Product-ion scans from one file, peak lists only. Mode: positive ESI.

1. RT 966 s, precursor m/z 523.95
506.2404 89
505.2068 57
504.3175 14
480.4372 18
465.2490 13
462.3252 13
409.2830 68
408.2599 19
407.3220 13
341.3616 27
314.2574 100
312.2385 21
263.2336 13
239.1237 18
225.1740 27
211.1268 12
207.0572 14
205.0460 13

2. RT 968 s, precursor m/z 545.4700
535.2117 6
529.5401 4
528.3924 100
527.2354 88
526.2324 15
513.5935 3
492.6022 5
447.1874 4
431.4164 5
427.3745 3
425.4422 3
365.2225 11
332.1396 5
331.0708 22
316.3071 15
275.2737 3
244.2237 4
230.1742 13

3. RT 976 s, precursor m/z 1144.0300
1050.4956 5
805.5895 15
697.5975 4
565.5053 4
563.5848 22
551.5668 49
549.5806 71
537.5190 55
339.3994 9
338.4006 100

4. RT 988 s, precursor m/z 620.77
603.2672 7
602.2669 11
601.3807 13
560.2444 2
507.2391 3
506.1556 12
392.1988 2
391.2035 4
379.1992 4
341.2846 6
339.3457 44
338.2903 100
321.3871 6
303.3098 2
283.3340 13
282.2628 41
248.2250 2
247.3056 2

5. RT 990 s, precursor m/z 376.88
368.2628 6
367.3837 26
366.7195 6
360.2057 9
359.2036 27
358.1594 66
357.1092 13
345.2283 9
344.2450 6
341.2052 5
333.2547 8
332.1823 9
316.1303 7
262.1625 15
261.0782 100
245.0702 20
229.2262 6
148.1124 6

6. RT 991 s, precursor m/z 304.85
288.2879 15
287.1960 100
286.1807 72
263.3181 3
262.1273 11
261.3182 3
260.2389 11
259.2142 13
258.1338 4
246.2269 5
245.1875 25
244.1993 13
233.1463 3
229.1816 5
213.8231 6
205.0492 4
175.1906 5
163.1708 8

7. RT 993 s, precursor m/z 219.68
203.1706 51
202.1696 62
201.0212 100
192.1807 8
191.0875 19
178.0876 9
176.1388 25
175.2276 11
174.1338 9
173.1146 19
163.1825 8
159.0426 40
149.1670 18
133.0462 6
132.0985 12
123.0895 8
121.0942 6
117.0054 7

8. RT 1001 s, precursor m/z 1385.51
1303.5886 7
932.6364 5
844.0000 3
829.6664 65
816.8622 27
815.7534 100
722.0909 4
526.4545 4

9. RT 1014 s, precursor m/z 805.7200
788.7095 32
787.4984 56
786.4648 41
779.5078 8
760.5197 23
747.1375 9
739.5837 8
639.1959 14
604.1457 9
563.5779 61
562.4338 12
561.3567 15
551.6013 53
549.4495 100
548.4961 16
537.5403 37
528.4579 12
527.4297 47

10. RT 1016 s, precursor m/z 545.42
536.1254 3
535.0059 4
529.3882 4
528.3348 98
527.2096 100
526.3151 12
510.3510 13
509.1596 6
449.2555 11
431.1891 5
413.1869 4
383.0789 3
376.3113 4
365.2229 9
331.2147 24
316.1819 13
230.1711 14
215.1609 6

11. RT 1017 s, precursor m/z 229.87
213.1371 53
212.0440 100
211.0135 71
202.2026 6
201.1410 29
194.1699 12
186.1308 13
185.0870 4
184.0616 35
183.1739 52
182.1967 6
181.1576 52
170.1686 7
159.0433 16
132.9732 7
116.0232 59
114.0869 13
70.0263 88

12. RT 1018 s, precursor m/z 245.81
229.1611 10
228.1409 54
227.0124 76
218.1643 22
217.0772 100
213.1709 3
203.1944 5
202.1330 5
201.1371 5
200.2035 7
188.8918 4
185.2150 4
182.1758 8
181.1289 66
148.0768 16
147.1635 8
129.0964 5
120.1214 22

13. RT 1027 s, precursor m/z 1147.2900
1129.0464 4
1093.3636 2
1031.8622 4
566.5526 8
565.5455 3
552.5334 93
551.4885 87
550.4545 2
549.2727 2
538.6086 22
537.4444 39
340.0493 6
339.3608 33
338.3958 100

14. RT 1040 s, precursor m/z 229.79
213.0586 39
212.2072 100
211.0661 62
202.1781 5
201.1481 22
186.1885 7
185.2162 4
184.1747 35
183.0682 48
182.1796 7
181.0910 44
159.1560 21
141.0258 3
133.1185 9
115.9984 52
115.0945 20
114.1370 11
70.0143 84

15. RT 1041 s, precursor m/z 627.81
610.3234 5
609.3643 6
608.3216 6
530.3233 2
529.2414 2
513.4368 2
512.2631 3
511.3190 2
415.2601 7
399.2615 3
384.1503 16
383.1649 100
365.3069 2
286.1707 3
229.2291 12

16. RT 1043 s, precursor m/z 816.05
798.3359 5
797.5138 6
796.3156 6
587.5474 8
574.4999 19
573.5576 40
572.5135 12
571.4189 6
560.5253 28
559.4306 100
558.5457 9
552.4484 8
551.5272 12
546.5013 7
545.4134 21
538.5557 10
537.5380 30
523.5074 6

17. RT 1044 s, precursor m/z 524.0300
507.0551 27
506.2218 79
505.2382 74
491.3770 15
480.4535 11
462.3333 11
410.2112 12
409.3269 73
408.4045 14
341.3451 33
314.2328 100
312.1686 31
310.1487 9
263.0457 12
239.2561 9
225.1311 17
205.0880 20
182.1369 13

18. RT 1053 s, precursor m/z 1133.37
1115.0062 9
1044.7273 3
552.4873 23
551.5134 31
538.5235 67
537.5628 100
519.5029 4
510.4089 4
339.3690 40

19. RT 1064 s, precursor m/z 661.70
644.2942 12
643.3682 15
642.3976 17
617.1414 5
600.2163 6
599.0914 13
559.4705 2
490.3143 10
489.3144 2
344.1240 18
343.0675 100
341.2291 4

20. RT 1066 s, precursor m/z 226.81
210.1304 19
209.0868 100
208.0921 15
199.1736 4
194.1587 6
191.2474 7
181.1924 3
129.1717 3

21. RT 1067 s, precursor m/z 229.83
213.1147 45
212.1065 100
211.1271 69
201.1339 25
194.2198 12
186.1626 13
185.1997 6
184.1110 41
183.0431 48
182.1371 8
181.1149 46
159.1047 22
133.0510 10
116.0013 57
115.1093 17
113.9828 13
86.1231 7
70.0169 89

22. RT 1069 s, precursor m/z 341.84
332.0983 5
325.0661 7
324.1983 23
323.1828 72
309.2653 3
305.3412 15
299.1442 5
297.2806 3
270.2701 3
258.1105 9
256.9995 100
244.1969 12
229.2742 4
218.0683 3
216.9782 50
211.0757 3
200.0476 3
130.0619 4

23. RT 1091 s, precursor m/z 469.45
459.8583 32
455.1376 8
453.2252 12
452.2481 83
451.2313 97
450.2949 100
441.4594 13
425.2566 12
416.2244 7
406.3118 8
404.0092 20
397.4594 13
367.9988 11
355.2674 13
340.0839 14
339.2239 10
338.3137 42
244.2308 6

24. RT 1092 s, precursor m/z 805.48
788.3570 16
787.5630 65
786.7336 26
786.1762 58
755.8651 8
728.3223 8
639.1412 8
633.3636 6
575.5829 26
563.6213 41
561.5456 30
551.5383 61
550.0895 14
549.5480 100
547.4920 22
546.4229 25
537.4775 41
527.3879 46

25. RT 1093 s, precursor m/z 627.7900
610.3085 4
609.2811 8
608.2933 7
530.3483 2
529.2609 2
513.2780 3
512.4045 3
511.3578 3
415.2544 9
399.1822 3
384.3351 16
383.2331 100
365.1826 3
229.1164 10

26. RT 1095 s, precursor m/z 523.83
506.3127 97
505.2586 65
504.3588 51
479.4992 7
425.1873 14
409.3053 54
408.2725 24
395.0899 9
341.2899 27
314.2650 100
312.3404 25
281.2267 6
263.1235 17
239.1520 8
213.1299 6
207.2600 14
205.1714 10
182.1818 8

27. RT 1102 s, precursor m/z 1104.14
1085.4921 17
1084.5088 7
1079.8182 3
1037.1819 3
989.6364 4
848.3636 3
840.3636 3
709.3636 3
687.0000 4
579.5455 3
565.5285 18
552.5943 6
551.5574 27
537.6403 32
523.3993 65
509.5099 46
338.3173 100

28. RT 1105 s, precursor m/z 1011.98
993.5503 68
985.9091 9
969.0000 10
925.0909 10
831.0452 24
805.5069 27
745.9091 12
693.4545 10
691.4174 26
639.1818 9
595.6883 26
537.6186 100
441.3636 9

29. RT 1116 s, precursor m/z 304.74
295.6871 11
288.2100 14
287.2540 100
286.1162 62
273.0880 9
268.0761 7
261.1812 9
259.0414 20
258.0901 8
245.1782 33
219.2302 13
212.2260 8
205.2238 19
177.1038 10
176.0923 7
149.1795 30
135.1024 34
121.0947 14

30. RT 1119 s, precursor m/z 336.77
319.2487 100
318.2351 19
317.3785 7
301.3151 36
280.3095 2
266.2491 8
261.1795 2
252.2799 3
231.1264 3
224.2262 3
223.0961 2
221.2207 3
210.1351 2
205.2615 2
198.2355 5
165.1458 2

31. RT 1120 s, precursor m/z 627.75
611.3997 2
610.3245 6
609.2761 11
608.2617 8
512.3499 2
415.3453 6
399.1975 2
384.2230 18
383.1924 100
365.2730 3
229.2443 12

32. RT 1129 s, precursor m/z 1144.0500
805.8182 3
711.5915 10
685.3636 3
563.5925 16
551.5531 68
550.5927 14
549.5856 58
537.5220 69
535.4758 6
338.4152 100

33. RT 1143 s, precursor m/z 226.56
210.0530 21
209.0632 100
208.1074 25
207.2102 4
199.1991 4
197.1803 5
195.1808 2
194.1713 9
191.1251 13
173.1679 3

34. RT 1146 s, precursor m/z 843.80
825.5383 13
824.8692 8
824.2766 8
745.3708 17
744.4650 51
604.4333 28
603.4300 100
601.4767 10
588.5210 24
587.4955 67
586.4869 20
585.4901 12
574.4595 16
573.5588 61
572.4603 14
566.3927 10
565.5904 16
551.6127 15

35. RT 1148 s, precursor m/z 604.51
506.4861 10
505.4196 25
504.4086 100

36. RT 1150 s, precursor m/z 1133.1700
1115.7273 2
1084.3179 5
566.3603 15
552.5872 39
551.5656 23
538.4973 76
537.5038 89
524.6362 9
523.5823 23
340.4076 7
339.3388 42
338.3964 100

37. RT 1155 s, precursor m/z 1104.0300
1085.4988 9
1080.6909 11
989.5927 9
932.0000 5
850.9091 4
840.3636 4
820.2728 4
565.4247 12
558.2727 4
552.5862 9
551.5415 22
537.5182 63
528.4117 8
523.5289 58
523.0000 4
509.5259 53
339.2968 22
338.3636 100

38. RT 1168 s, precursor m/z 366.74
350.3110 7
349.1856 39
348.1775 25
347.2564 5
338.3295 2
334.3230 4
331.3562 13
320.3192 2
306.0760 5
251.1317 15
250.1976 2
246.1854 3
243.2067 4
205.1118 6
204.0995 24
203.0436 100
185.1714 3
156.1531 5

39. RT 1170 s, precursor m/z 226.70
210.1824 19
209.0757 100
208.1438 18
199.1408 4
198.2394 3
194.1962 7
191.1910 9
129.1181 4

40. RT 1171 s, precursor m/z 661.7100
644.3553 10
643.4042 14
642.4440 17
618.4897 3
617.3225 7
616.5842 3
601.3712 2
600.1834 3
599.2503 21
597.2277 3
559.4247 5
546.4553 2
513.2770 3
490.2743 9
417.3449 2
344.0768 23
343.1046 100
341.2722 6

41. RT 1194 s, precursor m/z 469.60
456.2727 5
453.2619 16
452.1731 100
451.2410 86
450.2650 54
442.4962 13
438.4053 10
436.5010 9
424.2727 6
409.2253 8
399.3216 11
371.2258 17
357.1807 19
353.2261 8
338.4096 9
329.3773 30
327.1429 10
289.2338 11

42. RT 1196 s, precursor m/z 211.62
195.1245 66
194.1094 33
193.1692 24
184.0615 34
183.0839 100
177.1915 27
169.1270 16
167.0501 3
166.0721 62
155.1141 7
141.1855 4
126.1269 3
119.0242 3
70.0495 16

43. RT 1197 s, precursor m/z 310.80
294.2943 18
293.1879 100
292.1993 21
283.2255 2
282.1961 5
279.1748 2
278.2366 6
276.3469 11
265.2269 6
264.2168 4
240.2848 3
219.2287 2
212.2067 3
211.2006 2
198.2398 3
166.1195 5
149.1676 4
137.0506 2

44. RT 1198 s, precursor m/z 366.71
350.3404 7
349.2758 33
348.2055 19
347.2169 7
333.2008 3
332.3238 4
331.3826 11
321.3322 3
306.1170 4
251.2122 7
249.0990 2
243.1223 6
212.1005 2
205.1503 5
204.0913 19
202.9833 100
185.0452 2
142.1435 2

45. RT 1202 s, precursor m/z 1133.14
1110.5455 2
565.5891 7
552.5132 20
551.5831 13
538.6232 58
537.5334 66
524.5663 12
523.2463 9
339.3415 42
338.3613 100

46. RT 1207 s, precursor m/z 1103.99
1056.0909 3
840.5455 3
834.1297 7
673.8182 3
565.5720 28
551.4161 30
538.6364 3
537.4733 34
523.5265 30
509.5027 49
338.3532 100

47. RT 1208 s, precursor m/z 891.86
874.2791 12
873.3675 15
872.4440 12
835.9533 7
779.2728 3
773.1818 3
759.2728 4
716.0000 3
628.4479 26
627.2602 12
553.4294 100
535.3636 4
384.3161 16
383.3697 18

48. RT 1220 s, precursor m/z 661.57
651.0650 2
644.2946 6
643.3408 9
642.2716 6
629.6017 3
617.2837 4
599.2711 10
344.1227 20
343.0556 100

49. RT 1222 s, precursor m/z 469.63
460.4105 9
459.7688 7
453.2664 14
452.3294 23
451.2090 100
450.2711 22
357.2256 7
356.0499 8
355.1306 6
353.1420 7
338.1904 14
329.1312 6
328.4068 6
324.1897 13
322.3156 9
289.0484 6
244.1409 7
229.1412 7

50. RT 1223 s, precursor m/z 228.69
212.1434 16
211.0204 100
210.1309 32
201.1224 8
200.1653 5
194.2031 6
193.0927 53
183.1079 20
181.1317 15
175.1803 21
169.1496 3
114.1375 4

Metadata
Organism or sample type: Streptomyces coelicolor
Acquired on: LTQ FT
Preparation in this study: nanoDESI-MS directly from colonies on agar; polar and non-polar extraction solvents; LTQ FT instrument.
Method: nanoDESI-MS non-polar
Material: colony on agar
Treatment: untreated control
Time: day 6
Data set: Streptomyces coelicolor vs. bacterial signaling molecules
